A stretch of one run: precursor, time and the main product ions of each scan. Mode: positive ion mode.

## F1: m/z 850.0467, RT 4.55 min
808.003:100
850.048:35
809.011:15
245.933:8
236.959:7
675.973:7
655.968:7
299.927:6
791.824:5
328.991:4
463.152:4
600.892:4
807.899:4
268.001:4

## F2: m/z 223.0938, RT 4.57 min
223.093:100
178.090:10
134.019:8
111.971:8
180.017:7
148.076:6
181.123:6
219.088:6
121.102:6
200.995:5
165.001:5
159.963:5

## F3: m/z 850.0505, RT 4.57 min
808.001:100
850.049:31
809.007:18
675.975:16
810.006:13
655.971:8
807.924:7
583.983:6
297.927:5
638.107:5
323.123:5
367.035:5
718.979:5
563.972:4
257.971:4
769.226:4
175.986:4

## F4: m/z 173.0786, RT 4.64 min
173.080:100
150.015:53
132.002:46
154.081:15
161.064:14
147.079:11
131.953:10
148.981:10
153.057:9
122.019:9
139.112:9
84.961:8
151.018:7
108.984:5
152.015:4

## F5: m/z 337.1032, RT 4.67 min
337.101:100
257.086:17
251.074:16
255.063:15
319.237:15
258.996:15
275.040:14
291.010:14
294.830:14
300.172:14
237.141:13
218.072:13
296.933:13
315.889:13
93.063:12
130.065:11
298.892:11
313.079:11

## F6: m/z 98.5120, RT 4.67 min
96.008:100
87.001:76
96.056:60
86.008:49

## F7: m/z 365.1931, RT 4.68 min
365.190:100
219.087:27
254.158:21
123.075:19
285.721:18
287.069:17
313.109:17
285.082:17
337.205:14
217.100:13
290.917:13
282.941:12
317.193:12
304.077:12
168.091:12
250.987:12
334.894:12
359.001:12

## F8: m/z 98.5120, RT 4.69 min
96.009:100
87.002:67
78.001:30
86.007:21

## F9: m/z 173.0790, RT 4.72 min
150.016:100
173.079:47
132.004:12
149.945:11
133.980:11
157.016:10
150.139:10
125.045:9
122.019:9
151.019:7
170.001:7
126.956:7
149.077:6
148.971:6

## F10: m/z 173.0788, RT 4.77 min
150.015:100
173.079:90
132.002:28
161.057:17
149.941:16
164.859:13
168.953:13
134.921:12
150.900:11
151.979:10
152.159:8
104.008:7

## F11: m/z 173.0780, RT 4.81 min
150.016:100
173.077:84
130.957:17
132.004:12
149.026:11
161.063:11
131.931:9
113.091:8
149.939:7
154.967:7
167.955:7
90.901:6
158.096:6
129.055:6
150.974:5

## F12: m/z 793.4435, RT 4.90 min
793.443:100
229.121:14
86.095:12
360.212:9
727.902:7
549.780:7
485.277:6
187.107:5
476.124:5
548.806:5
548.301:5
759.155:5
543.301:5
670.881:5
457.108:4
476.263:4
523.799:4
586.016:4

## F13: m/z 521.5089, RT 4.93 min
507.498:100
498.494:41
507.994:24
460.500:14
455.024:13
451.976:13
519.220:13
319.941:12
499.502:12
509.687:12
498.951:11
465.218:11
407.010:10
297.248:10
318.071:10
459.052:10
459.247:10
496.981:10

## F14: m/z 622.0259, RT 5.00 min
622.025:100
558.005:14
267.946:10
311.947:9
477.988:7
495.956:7
586.352:7
337.959:6
287.945:6
481.053:6
309.951:5
286.213:5
443.975:5
344.136:5
435.990:5
592.465:5
437.050:5
453.286:5

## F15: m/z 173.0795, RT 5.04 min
150.013:100
173.077:61
149.947:12
131.936:10
98.986:8
126.970:8
152.066:7
154.135:7
116.039:7
132.005:6
149.020:6
114.057:6
97.011:5

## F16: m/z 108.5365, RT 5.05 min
98.512:100
87.005:25
97.515:17
97.536:10
96.004:5
92.488:4

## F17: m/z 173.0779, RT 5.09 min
173.080:100
150.014:86
122.018:21
149.940:20
168.024:13
148.050:13
97.990:13
152.011:13
132.004:12
154.964:12
151.014:12
86.950:9
145.051:8
124.044:6

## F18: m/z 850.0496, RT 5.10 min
808.002:100
850.050:26
809.008:17
675.979:9
605.832:6
258.967:5
175.990:5
545.983:4
245.931:4
809.984:4
247.926:4
431.946:4

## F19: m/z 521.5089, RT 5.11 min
498.492:100
507.496:92
167.059:16
332.206:16
356.840:14
434.060:14
254.967:14
175.155:14
485.079:14
500.517:14
316.945:13
326.105:12
516.510:12
252.915:12
383.063:12
385.980:12
477.898:12
495.227:12

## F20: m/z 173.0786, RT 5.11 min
150.015:100
173.080:95
151.027:19
149.944:18
113.093:12
148.975:11
140.939:10
132.004:9
119.977:7
104.010:5

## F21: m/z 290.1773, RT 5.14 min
94.031:100
290.177:28
272.165:15
275.129:12
287.084:11
250.150:10
250.966:9
182.888:8
135.109:8
251.003:7
275.244:7
279.956:7
79.002:7
199.926:7
264.054:7
274.161:7
284.933:7
77.005:6

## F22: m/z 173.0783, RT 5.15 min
150.013:100
173.077:75
168.021:25
132.007:20
131.939:13
131.013:12
122.022:8
90.900:8
132.898:7
163.054:6
152.182:5

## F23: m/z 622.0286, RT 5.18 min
622.031:100
393.971:13
539.997:11
269.098:10
309.941:10
144.049:8
182.973:7
619.216:7
267.944:7
442.844:7
250.960:7
120.015:7
348.019:7
435.980:7
142.029:6
347.048:6
420.860:6
299.047:6

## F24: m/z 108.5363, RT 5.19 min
96.008:100
87.004:71
99.005:40
95.031:15

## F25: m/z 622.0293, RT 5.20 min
622.028:100
540.009:11
445.032:5
247.934:4
553.927:4
428.058:4
545.481:4
597.455:4
196.877:4
398.904:4
445.247:4
329.956:4
354.945:4
594.920:4
580.839:4
120.954:4
208.968:4
448.890:4

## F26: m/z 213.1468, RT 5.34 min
213.146:100
162.007:49
144.002:33
159.103:16
206.974:15
84.959:14
131.924:14
139.114:13
174.012:13
166.986:13
201.095:13
183.054:12
172.974:12
190.962:12
126.979:10
177.164:10
177.099:8
103.934:8

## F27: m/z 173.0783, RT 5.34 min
173.078:100
150.015:70
122.019:38
149.943:30
132.004:27
169.009:13
147.037:10
128.056:10
133.010:8
132.890:6

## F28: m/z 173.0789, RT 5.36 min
150.014:100
173.079:100
132.002:15
133.930:10
116.023:10
112.994:9
131.110:9
148.963:8
125.001:8
149.958:8
120.955:8
89.957:7
142.944:7
116.984:7
151.019:7
130.933:6
168.028:6
79.052:5

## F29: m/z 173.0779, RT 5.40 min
173.079:100
150.018:62
149.939:30
132.002:15
137.022:11
119.046:10
89.942:9
168.015:8
151.011:7
90.893:7
121.099:6

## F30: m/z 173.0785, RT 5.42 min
150.015:100
173.078:93
132.002:15
169.990:15
102.975:15
146.956:14
145.102:12
112.996:11
125.964:10
139.000:10
143.994:10
131.930:6

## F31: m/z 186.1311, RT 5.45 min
163.117:100
186.129:67
181.125:47
145.100:14
181.944:11
131.971:9
179.983:9
181.015:9
77.027:8
93.033:8
107.054:8
117.974:7
79.057:6
153.084:6
75.028:6
89.042:6
180.024:6
144.993:6

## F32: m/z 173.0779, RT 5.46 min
173.079:100
150.014:73
167.980:13
161.076:12
149.940:10
152.077:10
122.019:9
167.956:8
112.977:6
122.050:6
131.928:5
132.000:5

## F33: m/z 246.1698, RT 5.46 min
228.160:100
246.173:61
231.141:59
153.126:42
136.122:23
76.041:18
229.170:17
231.107:13
135.119:11
198.136:9
204.994:8
200.166:8
242.093:8
182.152:7
137.134:7
219.149:7
228.967:7
131.050:6

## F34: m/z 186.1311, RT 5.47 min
163.114:100
181.127:59
186.128:38
145.106:16
181.955:16
144.997:14
181.026:11
164.067:10
183.124:9
83.087:9
93.035:9
143.994:9
149.132:9
162.984:9
164.103:8
162.011:8
117.933:7
182.128:7

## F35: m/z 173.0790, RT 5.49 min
173.079:100
150.015:56
132.003:22
116.989:9
151.013:8
150.938:8
149.982:7
151.943:7
167.944:6
106.022:6
103.973:5
122.021:5
131.928:5
149.943:5

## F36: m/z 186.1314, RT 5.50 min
163.115:100
181.127:45
186.131:41
164.117:14
145.105:8
127.097:7
179.980:7
84.963:6
166.127:5
137.058:5
163.000:5
125.132:4
128.095:4
164.061:4

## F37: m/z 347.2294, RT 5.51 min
347.231:100
223.107:13
99.050:11
188.133:9
325.086:9
320.900:9
221.989:9
185.101:8
226.070:8
275.096:8
154.015:7
159.079:7
143.022:7
329.204:7
186.097:6
235.134:6
307.080:6
309.902:6

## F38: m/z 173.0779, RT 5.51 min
173.076:100
150.015:80
131.928:20
153.084:18
90.899:14
109.022:9
152.014:8
130.963:8
90.977:7
106.024:7
151.018:7
84.947:7
122.007:7
154.940:4

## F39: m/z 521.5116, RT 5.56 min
507.504:100
498.492:41
498.730:30
192.162:27
135.003:24
508.007:21
333.030:18
496.906:17
97.067:16
489.478:16
412.670:16
399.990:15
186.988:14
301.207:14
315.983:14
394.994:14
518.514:14
244.972:13

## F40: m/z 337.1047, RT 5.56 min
337.104:100
284.104:12
263.003:11
293.003:11
255.077:11
226.874:10
131.066:10
269.075:10
276.880:9
85.066:7
219.104:7
278.895:7
158.068:7
193.082:7
303.169:7
260.173:6
267.127:6
79.013:5

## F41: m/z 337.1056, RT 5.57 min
337.106:100
335.220:46
183.026:15
221.018:14
259.080:14
294.294:13
335.177:13
114.952:12
229.217:10
314.953:10
278.941:10
187.021:9
294.895:9
312.899:9
335.144:9
284.862:9
262.928:8
272.007:8

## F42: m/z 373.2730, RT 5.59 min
355.265:100
373.278:84
356.267:28
147.119:24
197.126:22
123.125:22
133.098:21
185.135:19
255.228:19
193.131:18
207.145:17
239.173:16
331.222:16
95.084:16
269.103:16
163.155:15
346.925:15
196.892:15

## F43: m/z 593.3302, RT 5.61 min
593.329:100
446.944:5
498.489:5
404.456:4
530.299:4
459.966:3
466.307:3
418.774:3
317.107:3
534.669:3
251.075:3
343.116:3
462.962:3
493.030:3
530.924:3
587.680:3
194.091:3
320.026:3

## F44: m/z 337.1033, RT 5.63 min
337.108:100
335.227:17
254.963:15
335.264:13
319.217:12
323.166:12
135.002:11
134.057:11
317.213:11
80.946:10
276.900:10
307.021:10
250.950:10
241.002:9
293.009:9
268.977:9
213.025:8
99.046:8

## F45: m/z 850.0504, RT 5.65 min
807.999:100
850.050:28
808.997:22
245.941:10
807.942:7
563.970:6
655.972:5

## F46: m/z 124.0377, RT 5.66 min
124.040:100
86.021:20
102.987:19
122.016:8

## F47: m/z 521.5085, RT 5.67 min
507.500:100
498.491:37
510.007:25
395.482:17
316.872:17
321.900:16
442.981:15
508.997:15
322.885:15
442.494:15
453.993:14
401.242:14
436.935:14
342.396:13
509.490:13
344.982:13
516.486:13
507.444:13

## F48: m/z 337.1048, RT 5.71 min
337.107:100
335.222:26
201.961:17
294.892:15
218.080:9
104.051:8
319.291:8
276.976:7
217.191:7
207.133:7
280.934:7
331.211:7
314.940:6
264.172:6
324.942:6
313.092:6
333.944:6
89.060:5

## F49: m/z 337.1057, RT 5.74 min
337.104:100
335.211:19
265.009:17
264.943:14
335.183:14
269.110:13
95.082:12
158.960:12
167.024:12
314.937:12
317.195:12
290.134:11
164.924:11
207.009:11
295.947:11
177.099:10
201.051:10
318.273:10

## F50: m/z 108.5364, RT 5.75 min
96.011:100
87.003:98
88.024:62
86.008:50
100.858:24

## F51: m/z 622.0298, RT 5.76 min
622.031:100
331.945:10
393.974:10
413.975:9
245.938:8
247.000:6
330.949:5
125.992:5
356.213:5
535.009:5
429.255:4
455.973:4
526.928:4
162.022:4
376.854:4
248.990:4
540.000:4
312.933:4

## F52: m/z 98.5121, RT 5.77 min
98.512:100
96.012:30
87.004:21
96.509:9
87.504:7
87.738:3

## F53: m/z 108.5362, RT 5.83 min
96.009:100
95.009:57
106.002:55
87.001:37

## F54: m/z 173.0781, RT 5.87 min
150.013:100
173.080:46
132.005:17
167.967:15
166.995:11
90.905:11
125.861:11
167.034:10
84.087:9
120.022:9
148.979:8
149.923:7
149.991:7

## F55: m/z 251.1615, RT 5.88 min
251.163:100
223.015:8
219.089:6
235.005:5
181.040:5
187.872:4
175.116:4
180.950:4
229.077:3
232.032:3
156.984:3
183.021:3
228.897:3

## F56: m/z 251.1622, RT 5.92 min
251.163:100
229.993:13
133.967:11
99.120:8
213.968:7
226.952:6
123.080:5
247.902:5
170.959:5
228.949:5
115.960:4
210.075:4
201.881:3

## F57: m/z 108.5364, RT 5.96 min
98.513:100
87.003:46
99.012:11
98.578:4

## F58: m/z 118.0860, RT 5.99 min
118.085:100
99.042:6

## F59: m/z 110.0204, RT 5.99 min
87.004:100
96.009:48
99.014:35
108.020:18
94.990:15
96.104:15
107.021:15
97.012:14
77.995:14
86.007:6
95.054:6

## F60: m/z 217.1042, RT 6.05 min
217.104:100
177.002:17
100.994:13
190.086:13
168.912:10
176.938:10
80.950:9
166.008:9
212.015:9
133.929:8
166.866:7

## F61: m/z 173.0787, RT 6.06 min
173.077:100
150.012:78
132.001:17
151.114:14
118.993:10
149.939:10
169.950:10
90.905:9
129.060:9
97.988:8
156.008:8
169.909:8
165.006:6
136.934:6
164.154:5

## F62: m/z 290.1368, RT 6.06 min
290.133:100
107.072:11
253.228:10
250.973:9
277.992:9
255.870:8
237.146:7
246.920:6
282.936:6
288.293:6
207.017:6
243.038:5

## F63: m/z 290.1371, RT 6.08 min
290.137:100
231.982:19
174.081:11
272.224:11
275.253:10
269.150:9
227.940:8
133.974:8
172.955:7
98.023:7
174.918:7
105.046:7
222.909:7
267.878:6
204.962:6
284.895:6
220.937:5
253.263:5

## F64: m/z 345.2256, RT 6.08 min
345.223:100
313.952:15
256.877:15
103.064:14
293.082:14
226.988:13
295.050:13
258.961:12
280.905:11
227.169:10
198.102:9
257.941:9
282.245:9
321.196:9
105.035:8
213.111:8
275.088:8
262.109:8

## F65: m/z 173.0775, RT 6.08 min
173.077:100
150.015:63
122.018:23
151.015:18
132.002:14
151.111:12
151.065:12
161.065:11
170.077:11
154.963:10
130.055:8
136.927:6
167.917:5
167.961:5

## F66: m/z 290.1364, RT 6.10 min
290.136:100
246.987:10
211.993:9
270.851:8
226.854:8
265.074:8
245.072:7
123.082:6
154.981:6
195.122:6
269.108:6
107.070:6
151.096:5
161.128:5
227.946:5
226.195:5
126.978:4
213.006:4

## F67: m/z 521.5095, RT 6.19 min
507.499:100
498.493:64
516.509:25
426.058:23
368.972:19
451.512:17
247.934:17
305.043:16
507.665:16
340.973:15
286.921:15
127.143:14
394.839:14
396.484:14
482.949:14
506.687:14
518.997:14
294.952:13

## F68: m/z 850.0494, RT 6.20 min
808.001:100
850.048:51
809.013:14
675.979:7
809.983:5

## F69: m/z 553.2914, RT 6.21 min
136.043:100
331.198:98
526.992:78
203.120:75
355.867:69
401.231:69
533.210:67
519.497:60
436.979:58
157.041:55
248.921:51
311.006:51
520.483:49
376.903:47
388.904:47
177.030:45
117.957:44
134.987:44

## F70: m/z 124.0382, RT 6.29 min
124.037:100
113.965:31

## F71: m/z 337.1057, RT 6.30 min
337.102:100
335.220:20
310.902:9
285.222:8
315.657:8
305.246:7
125.021:7
263.149:7
307.956:7
335.128:6
176.938:6
303.041:6
303.995:6
318.314:6
162.058:6
308.102:5
205.110:5
223.013:5

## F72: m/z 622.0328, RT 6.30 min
622.030:100
540.005:14
245.938:10
349.959:10
442.517:10
458.862:9
565.855:9
351.963:8
461.425:8
391.115:7
394.036:7
182.966:7
421.987:6
511.935:6
603.094:6
311.085:6
393.920:6
132.987:6

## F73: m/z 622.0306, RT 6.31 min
622.031:100
328.939:12
325.146:11
353.268:9
475.968:8
540.019:8
581.291:7
329.969:7
351.952:7
596.946:7
319.220:7
558.027:7
276.990:6
571.465:6
455.043:6
503.124:6
86.057:6
247.965:6

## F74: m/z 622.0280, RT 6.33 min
622.028:100
455.982:10
309.955:9
80.949:8
243.939:7
331.956:6
337.112:6
378.976:6
245.945:6
182.972:6
287.949:5
533.898:5
531.528:5
352.906:5
541.810:5
509.010:5
285.948:5
349.965:5

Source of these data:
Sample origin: Mus musculus
Instrument: Bruker impact HD (Q-TOF)
Preparation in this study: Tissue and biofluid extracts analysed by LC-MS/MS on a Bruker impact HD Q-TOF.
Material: urine
Treatment: saline (vehicle control)
Time: embryonic day 17.5
Dataset: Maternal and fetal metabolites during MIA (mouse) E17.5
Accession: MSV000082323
